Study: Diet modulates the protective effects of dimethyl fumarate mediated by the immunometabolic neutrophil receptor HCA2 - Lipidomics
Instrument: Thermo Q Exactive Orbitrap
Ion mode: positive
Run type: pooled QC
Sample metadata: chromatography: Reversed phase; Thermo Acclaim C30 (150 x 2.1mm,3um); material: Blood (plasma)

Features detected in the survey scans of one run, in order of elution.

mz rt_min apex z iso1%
854.866 2.38 1.2e6 3 84
811.511 2.38 1.1e6 - -
1135.664 2.43 1.1e7 1 54
1035.633 2.43 1.0e7 1 54
987.636 2.43 8.9e6 - -
1083.633 2.43 7.4e6 1 59
476.311 2.43 4.1e6 1 37
1157.647 2.43 3.6e6 - -
1009.618 2.43 3.5e6 - -
928.580 2.43 2.2e6 - -
899.564 2.43 1.4e6 - -
1133.648 2.47 8.1e6 1 69
1059.632 2.47 7.9e6 1 60
512.332 2.47 7.0e6 - -
550.326 2.47 4.2e6 1 56
582.292 2.47 3.7e6 1 28
507.245 2.52 4.3e6 - -
526.290 2.52 3.0e6 - -
914.064 2.52 2.0e6 - -
1604.978 2.57 5.1e6 1 112
837.271 2.62 2.7e6 - -
502.290 2.67 6.5e6 - -
840.190 2.67 3.5e6 - -
883.881 2.67 1.8e6 3 143
1580.980 2.69 1.2e7 1 95
1334.316 2.69 4.5e6 - -
1021.622 2.69 3.0e6 - -
482.321 2.73 1.2e7 1 27
1001.651 2.73 6.2e6 - -
1077.622 2.73 6.0e6 - -
997.621 2.73 3.5e6 - -
869.540 2.73 2.2e6 - -
483.245 2.75 1.0e7 1 31
478.290 2.75 9.8e6 1 26
974.599 2.75 7.5e6 1 59
558.292 2.75 6.3e6 1 33
399.207 2.75 4.1e6 - -
898.891 2.75 2.3e6 - -
1111.661 2.79 3.2e6 - -
1027.665 2.79 2.7e6 - -
811.008 2.79 1.6e6 - -
536.294 2.79 1.4e6 - -
811.761 2.79 1.3e6 - -
993.281 2.79 1.2e6 - -
800.252 2.83 3.7e6 - -
789.245 2.83 3.0e6 - -
745.974 2.83 2.1e6 - -
822.014 2.83 1.9e6 - -
1050.651 2.83 1.6e6 - -
746.225 2.83 1.6e6 - -
812.012 2.83 1.4e6 - -
789.497 2.85 3.0e6 - -
811.258 2.85 2.7e6 - -
718.128 2.85 2.6e6 - -
1025.648 2.85 1.7e6 - -
1052.657 2.85 1.6e6 - -
703.118 2.85 1.4e6 3 131
400.339 2.89 5.1e6 - -
1115.693 2.89 4.7e6 1 66
712.200 2.89 4.5e6 1 27
987.616 2.89 4.2e6 - -
723.207 2.89 4.1e6 - -
722.955 2.89 3.6e6 - -
659.426 2.89 3.3e6 - -
777.987 2.89 3.3e6 2 92
778.238 2.89 2.9e6 1 59
800.503 2.89 2.9e6 - -
584.307 2.89 2.1e6 - -
980.123 2.89 2.0e6 - -
1114.680 2.89 1.8e6 - -
1001.956 2.89 1.5e6 - -
934.583 2.89 1.4e6 - -
1103.632 2.89 1.2e6 - -
592.333 2.94 9.5e6 1 28
734.213 2.94 6.4e6 2 54
534.292 2.94 5.8e6 - -
767.484 2.94 4.9e6 1 63
1091.694 2.94 4.8e6 1 61
701.194 2.94 4.4e6 - -
767.232 2.94 3.9e6 - -
756.478 2.94 3.8e6 2 50
959.607 2.94 3.4e6 - -
528.341 2.94 3.4e6 - -
712.452 2.94 3.2e6 - -
509.260 2.94 3.1e6 1 31
673.767 2.94 3.1e6 3 90
800.753 2.94 2.8e6 - -
756.728 2.94 2.8e6 - -
987.951 2.94 2.7e6 - -
689.936 2.94 2.5e6 - -
875.880 2.94 2.2e6 - -
688.442 2.94 2.2e6 3 112
678.930 2.94 1.8e6 - -
1016.965 2.94 1.5e6 3 129
533.260 2.94 1.5e6 - -
869.879 3.00 1.0e7 3 108
855.872 3.00 9.7e6 1 41
928.580 3.00 9.7e6 3 113
899.229 3.00 9.6e6 3 128
884.555 3.00 9.6e6 3 174
913.905 3.00 9.4e6 3 133
459.245 3.00 9.1e6 1 26
869.557 3.00 8.4e6 - -
723.458 3.00 7.1e6 - -
840.528 3.00 7.1e6 3 140
943.256 3.00 6.9e6 3 177
957.930 3.00 5.8e6 3 113
891.570 3.00 5.3e6 2 104
796.836 3.00 5.2e6 - -
826.523 3.00 4.6e6 1 71
745.219 3.00 4.6e6 - -
914.086 3.00 4.3e6 - -
734.464 3.00 4.3e6 1 29
629.742 3.00 3.9e6 3 73
690.439 3.00 3.7e6 - -
745.471 3.00 3.7e6 - -
849.863 3.00 3.5e6 - -
957.608 3.00 3.2e6 - -
835.187 3.00 3.0e6 - -
935.595 3.00 2.9e6 - -
615.066 3.00 2.9e6 3 71
788.994 3.00 2.8e6 - -
644.417 3.00 2.4e6 3 104
974.282 3.00 2.4e6 - -
825.853 3.05 6.4e6 3 117
972.940 3.05 5.2e6 3 98
847.545 3.05 5.1e6 2 96
825.532 3.05 4.7e6 2 58
878.878 3.05 2.6e6 - -
309.276 3.05 2.2e6 - -
864.872 3.05 1.9e6 - -
1508.979 3.10 1.3e7 1 90
811.178 3.10 8.1e6 3 85
1029.622 3.10 5.4e6 1 51
827.194 3.10 3.7e6 3 90
767.151 3.10 1.7e6 - -
855.203 3.15 1.1e7 1 42
767.820 3.15 3.5e6 - -
871.891 3.15 3.1e6 - -
781.828 3.15 3.0e6 3 95
679.432 3.15 2.5e6 - -
834.853 3.15 2.2e6 1 63
893.889 3.15 2.2e6 - -
804.020 3.15 2.2e6 - -
886.901 3.15 2.1e6 - -
797.844 3.15 1.7e6 - -
1535.998 3.20 7.3e6 - -
1534.993 3.20 4.2e6 - -
1120.200 3.20 1.5e6 - -
572.368 3.23 1.1e7 - -
454.290 3.23 8.2e6 - -
1093.709 3.23 2.4e6 - -
1055.633 3.23 2.4e6 - -
528.390 3.27 1.1e7 - -
1561.008 3.27 8.5e6 1 84
511.385 3.27 5.0e6 - -
796.503 3.27 3.8e6 - -
792.509 3.27 2.6e6 - -
339.287 3.27 2.3e6 - -
737.801 3.27 2.1e6 - -
1072.723 3.31 9.4e6 1 68
762.491 3.31 3.8e6 3 129
777.167 3.31 3.5e6 - -
1090.692 3.31 2.7e6 - -
752.810 3.31 2.2e6 - -
777.502 3.31 1.6e6 3 170
980.630 3.36 1.1e7 2 92
485.260 3.36 9.8e6 1 29
480.305 3.36 8.2e6 - -
1002.643 3.36 7.9e6 2 97
733.141 3.36 7.0e6 3 84
487.349 3.36 5.5e6 1 27
1024.657 3.36 5.2e6 2 109
560.307 3.36 5.0e6 1 36
747.816 3.36 4.3e6 3 115
551.378 3.36 3.8e6 1 27
1069.186 3.36 2.9e6 - -
923.595 3.36 2.0e6 2 98
666.101 3.36 1.5e6 - -
689.115 3.41 1.2e7 3 114
703.791 3.41 1.1e7 3 92
540.362 3.41 8.8e6 1 31
718.466 3.41 7.8e6 3 102
817.981 3.41 3.8e6 2 59
1047.170 3.41 3.6e6 - -
1091.695 3.41 3.5e6 - -
870.522 3.41 3.4e6 1 42
1053.672 3.41 3.0e6 - -
892.535 3.41 3.0e6 1 43
879.570 3.41 2.8e6 - -
901.585 3.41 2.4e6 2 97
636.752 3.41 2.3e6 - -
862.509 3.41 2.1e6 - -
562.344 3.41 1.2e6 - -
872.026 3.41 1.0e6 - -
568.335 3.41 6.3e5 - -
958.617 3.46 1.4e7 2 109
826.495 3.46 5.7e6 2 81
857.556 3.46 5.1e6 2 53
848.509 3.46 4.8e6 2 89
839.995 3.46 2.7e6 2 84
906.077 3.46 2.5e6 2 94
950.603 3.46 2.3e6 - -
928.090 3.46 1.9e6 2 65
621.742 3.46 1.8e6 3 72
511.276 3.46 1.6e6 - -
592.725 3.46 1.6e6 - -
607.066 3.46 1.5e6 - -
884.522 3.46 1.2e6 - -
784.573 3.46 8.1e5 - -
570.349 3.50 8.8e6 1 31
480.341 3.50 5.7e6 1 28
804.482 3.50 4.8e6 2 67
840.038 3.50 4.0e6 1 52
782.469 3.50 3.5e6 2 66
795.969 3.50 3.4e6 2 78
813.531 3.50 3.4e6 2 69
835.544 3.50 3.3e6 2 107
884.065 3.50 3.2e6 1 46
791.518 3.50 2.3e6 2 74
760.457 3.50 2.0e6 2 61
769.505 3.50 1.3e6 2 126
610.064 3.50 1.1e6 - -
595.723 3.50 8.8e5 - -
639.747 3.50 8.5e5 - -
872.622 3.50 7.8e5 - -
890.562 3.50 7.3e5 - -
912.575 3.50 6.7e5 - -
828.597 3.50 6.1e5 - -
581.045 3.50 5.4e5 - -
601.063 3.55 1.2e7 3 108
862.051 3.55 4.0e6 2 83
773.956 3.55 3.1e6 2 96
751.943 3.55 2.2e6 2 61
445.266 3.55 1.7e6 - -
598.383 3.55 1.2e6 - -
680.416 3.55 8.8e5 - -
729.929 3.55 8.0e5 2 75
863.014 3.55 6.5e5 - -
912.530 3.55 5.9e5 - -
738.443 3.55 5.7e5 - -
586.388 3.60 7.3e6 3 96
818.025 3.60 4.7e6 2 93
796.013 3.60 4.5e6 2 120
571.712 3.60 3.1e6 3 126
1282.749 3.60 1.4e6 1 69
841.541 3.60 1.1e6 - -
438.295 3.60 1.1e6 - -
747.492 3.60 8.9e5 - -
1137.517 3.60 8.1e5 1 61
725.981 3.60 5.4e5 - -
532.334 3.65 1.1e7 1 30
774.000 3.65 3.8e6 2 112
473.260 3.65 3.2e6 1 26
1194.698 3.65 1.6e6 1 48
1238.723 3.65 1.4e6 1 56
548.308 3.65 1.2e6 - -
492.342 3.65 1.1e6 - -
1126.520 3.65 1.1e6 - -
557.037 3.65 1.0e6 3 120
1231.338 3.65 7.8e5 - -
1111.501 3.65 5.9e5 - -
885.227 3.65 5.1e5 - -
760.500 3.70 1.3e7 2 84
738.487 3.70 7.9e6 2 77
716.475 3.70 4.5e6 2 72
676.230 3.70 4.2e6 1 41
530.355 3.70 3.4e6 1 27
751.986 3.70 2.9e6 2 85
694.462 3.70 2.0e6 2 77
614.177 3.70 1.8e6 1 56
1150.671 3.70 1.3e6 1 65
556.393 3.70 1.1e6 - -
684.159 3.70 1.0e6 - -
1106.645 3.70 1.0e6 1 54
657.199 3.70 9.6e5 - -
729.975 3.70 8.9e5 2 115
1062.620 3.70 8.3e5 - -
632.167 3.70 5.8e5 - -
698.212 3.70 4.5e5 - -
706.142 3.70 4.1e5 - -
536.368 3.74 7.2e6 1 37
558.349 3.74 1.5e6 - -
672.448 3.74 8.9e5 2 89
554.172 3.79 5.2e6 1 50
371.099 3.79 4.5e6 - -
870.885 3.79 5.9e5 - -
1139.535 3.83 1.0e7 1 66
650.436 3.83 5.3e6 1 36
428.371 3.83 4.1e6 - -
574.383 3.83 4.1e6 1 32
1162.517 3.83 2.3e6 - -
256.298 3.83 5.3e5 - -
596.364 3.83 3.9e5 - -
562.323 3.88 1.0e7 - -
1137.698 3.88 6.2e6 1 66
808.029 3.88 3.3e6 - -
672.417 3.88 8.3e5 - -
600.399 3.92 2.4e6 - -
341.303 3.92 2.2e6 - -
1365.885 3.95 6.0e6 - -
1103.705 3.95 3.6e6 1 40
524.492 3.95 1.7e6 - -
1070.213 3.99 1.2e7 1 31
1594.577 3.99 9.2e6 2 164
1085.684 3.99 5.5e6 1 53
1059.221 3.99 3.6e6 2 67
524.315 4.03 6.7e6 - -
524.235 4.03 1.4e6 - -
524.401 4.06 9.5e6 - -
1095.727 4.06 5.2e6 1 52
808.532 4.06 3.2e6 - -
1005.685 4.06 3.0e6 - -
482.322 4.11 1.3e7 1 24
1027.665 4.11 2.3e6 1 56
1104.207 4.11 2.1e6 - -
572.365 4.14 8.3e6 - -
614.337 4.14 4.9e6 1 31
563.328 4.14 2.9e6 - -
1049.648 4.14 1.6e6 - -
617.176 4.14 9.2e5 - -
594.410 4.17 4.4e6 1 28
616.391 4.17 1.6e6 - -
544.335 4.17 1.0e6 - -
526.285 4.17 9.6e5 - -
549.359 4.17 9.5e5 - -
518.319 4.17 8.4e5 - -
465.232 4.17 8.1e5 - -
282.277 4.17 7.4e5 - -
696.455 4.17 6.4e5 - -
461.261 4.17 6.1e5 - -
338.340 4.17 5.2e5 - -
576.399 4.20 1.6e6 - -
696.521 4.20 4.9e5 - -
793.623 4.22 3.8e6 1 49
408.306 4.22 3.6e6 1 23
771.642 4.22 2.9e6 1 48
266.171 4.22 1.1e6 1 17
406.290 4.22 1.1e6 1 26
363.304 4.22 3.4e5 - -
975.160 4.22 3.0e5 - -
652.495 4.22 2.8e5 - -
424.280 4.25 1.5e6 1 24
366.217 4.25 6.1e5 1 25
355.068 4.25 3.5e5 - -
996.671 4.25 2.9e5 2 101
628.192 4.27 4.4e6 1 60
371.099 4.27 3.6e5 - -
651.213 4.27 2.6e5 - -
585.268 4.29 1.9e6 1 29
508.374 4.29 1.4e6 1 28
299.137 4.29 5.4e5 - -
607.250 4.29 4.8e5 1 39
974.658 4.29 3.5e5 1 49
629.230 4.29 3.0e5 1 62
664.452 4.33 2.7e5 1 38
440.290 4.33 2.6e5 - -
560.366 4.36 6.5e6 1 32
501.293 4.36 1.3e6 1 22
532.371 4.36 1.2e6 1 32
576.340 4.36 3.8e5 - -
707.503 4.36 3.4e5 1 50
510.390 4.38 1.0e7 1 30
520.374 4.38 6.6e5 1 33
466.327 4.38 6.3e5 1 32
602.416 4.38 5.3e5 1 29
473.298 4.38 4.5e5 - -
564.400 4.38 3.6e5 - -
793.625 4.42 9.3e6 1 47
771.643 4.42 6.1e6 1 50
710.195 4.42 2.4e6 1 55
431.382 4.42 2.1e6 1 28
362.301 4.42 1.4e6 1 25
489.311 4.42 1.0e6 1 27
896.610 4.42 8.7e5 1 59
511.293 4.42 7.4e5 - -
536.406 4.42 6.1e5 1 31
250.176 4.42 5.8e5 - -
510.292 4.42 2.7e5 - -
809.599 4.42 2.5e5 1 52
334.307 4.45 3.2e5 - -
584.427 4.48 3.6e5 1 34
468.343 4.48 2.6e5 1 25
792.200 4.48 2.5e5 - -
678.469 4.51 1.8e6 1 47
672.462 4.56 6.5e5 1 38
503.327 4.56 4.6e5 1 32
456.404 4.56 3.3e5 1 36
562.422 4.56 3.1e5 1 37
547.291 4.56 2.7e5 1 33
705.518 4.67 4.7e5 1 44
955.588 4.67 4.4e5 1 51
525.310 4.67 3.0e5 1 26
546.352 4.70 5.3e6 1 29
487.278 4.70 1.1e6 1 29
720.456 4.70 1.1e6 1 45
518.321 4.70 9.3e5 1 28
727.500 4.70 8.1e5 - -
560.367 4.70 7.6e5 - -
698.474 4.70 6.8e5 1 47
